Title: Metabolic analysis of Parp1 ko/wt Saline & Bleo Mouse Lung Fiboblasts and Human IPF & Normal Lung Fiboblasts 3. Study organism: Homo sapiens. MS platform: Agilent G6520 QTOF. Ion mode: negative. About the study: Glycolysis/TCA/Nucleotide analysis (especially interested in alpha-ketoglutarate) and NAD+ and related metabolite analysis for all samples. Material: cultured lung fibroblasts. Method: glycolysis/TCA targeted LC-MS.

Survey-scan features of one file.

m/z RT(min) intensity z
303.231 4.52 6.9e2 -
1092.134 4.52 4.8e2 -
185.153 4.54 5.2e2 -
197.807 4.54 5.1e2 -
316.062 4.56 7.7e2 -
305.244 4.57 8.0e2 -
137.892 4.57 7.3e2 -
242.216 4.57 6.9e2 -
325.015 4.57 5.3e2 -
271.154 4.57 4.9e2 -
183.004 4.59 1.0e3 -
113.020 4.59 8.9e2 -
840.003 4.59 5.9e2 -
283.413 4.59 5.7e2 -
195.811 4.61 5.1e2 -
132.898 4.62 9.4e2 -
435.080 4.62 7.1e2 -
192.955 4.62 6.4e2 -
117.017 4.62 5.1e2 -
116.070 4.62 5.1e2 -
129.091 4.64 1.1e3 -
211.061 4.64 5.0e2 -
118.969 4.66 6.0e2 -
242.217 4.67 7.4e2 -
279.231 4.67 5.1e2 -
199.171 4.69 7.7e2 -
130.088 4.69 6.4e2 -
388.128 4.69 5.0e2 -
330.917 4.69 4.9e2 -
250.041 4.70 7.7e2 -
298.995 4.75 7.3e2 -
968.999 4.75 7.3e2 -
316.063 4.75 6.4e2 -
235.178 4.77 8.5e2 -
210.931 4.77 7.0e2 -
449.097 4.77 5.3e2 -
228.205 4.77 5.2e2 -
195.031 4.79 5.7e2 -
176.989 4.80 1.0e3 -
999.014 4.80 8.0e2 -
481.964 4.80 7.3e2 -
177.037 4.80 7.2e2 -
828.985 4.80 6.0e2 -
503.963 4.80 6.0e2 -
197.060 4.80 5.5e2 -
935.963 4.80 5.3e2 -
158.125 4.80 4.8e2 -
223.021 4.82 7.7e2 -
181.007 4.82 6.3e2 -
187.096 4.82 6.0e2 -
271.084 4.85 9.5e2 -
239.127 4.85 6.1e2 -
171.101 4.87 1.0e3 -
423.096 4.87 5.3e2 -
340.994 4.89 6.7e2 -
158.081 4.89 6.6e2 -
303.230 4.90 6.1e2 -
142.018 4.92 6.5e2 -
242.176 4.94 9.3e2 -
258.924 4.94 8.1e2 -
435.084 4.94 7.3e2 -
345.009 4.94 6.6e2 -
347.086 4.94 6.1e2 -
1036.053 4.94 5.0e2 -
174.990 4.95 9.5e2 -
387.019 4.95 8.2e2 -
152.928 4.95 7.5e2 -
225.080 4.95 7.4e2 -
325.017 4.95 6.7e2 -
329.087 4.95 6.6e2 -
1092.146 4.95 6.3e2 -
201.032 4.95 6.2e2 -
1010.020 4.95 5.5e2 -
322.965 4.95 5.2e2 -
177.040 4.97 7.3e2 -
347.007 4.99 1.1e3 -
357.932 4.99 8.9e2 -
213.184 4.99 8.1e2 -
130.087 4.99 7.9e2 -
1006.972 4.99 6.0e2 -
265.149 4.99 5.4e2 -
503.968 4.99 5.3e2 -
388.126 5.00 7.0e2 -
469.941 5.00 6.7e2 -
725.518 5.00 6.6e2 -
211.065 5.02 8.0e2 -
299.003 5.02 7.8e2 -
316.060 5.04 8.6e2 -
437.102 5.04 5.0e2 -
158.083 5.04 4.8e2 -
293.178 5.07 5.2e2 -
250.038 5.09 8.8e2 -
258.919 5.10 7.9e2 -
340.993 5.10 7.5e2 -
357.930 5.12 8.1e2 -
151.049 5.12 6.6e2 -
423.090 5.14 8.2e2 -
325.010 5.14 6.9e2 -
727.549 5.14 5.1e2 -
181.006 5.14 5.0e2 -
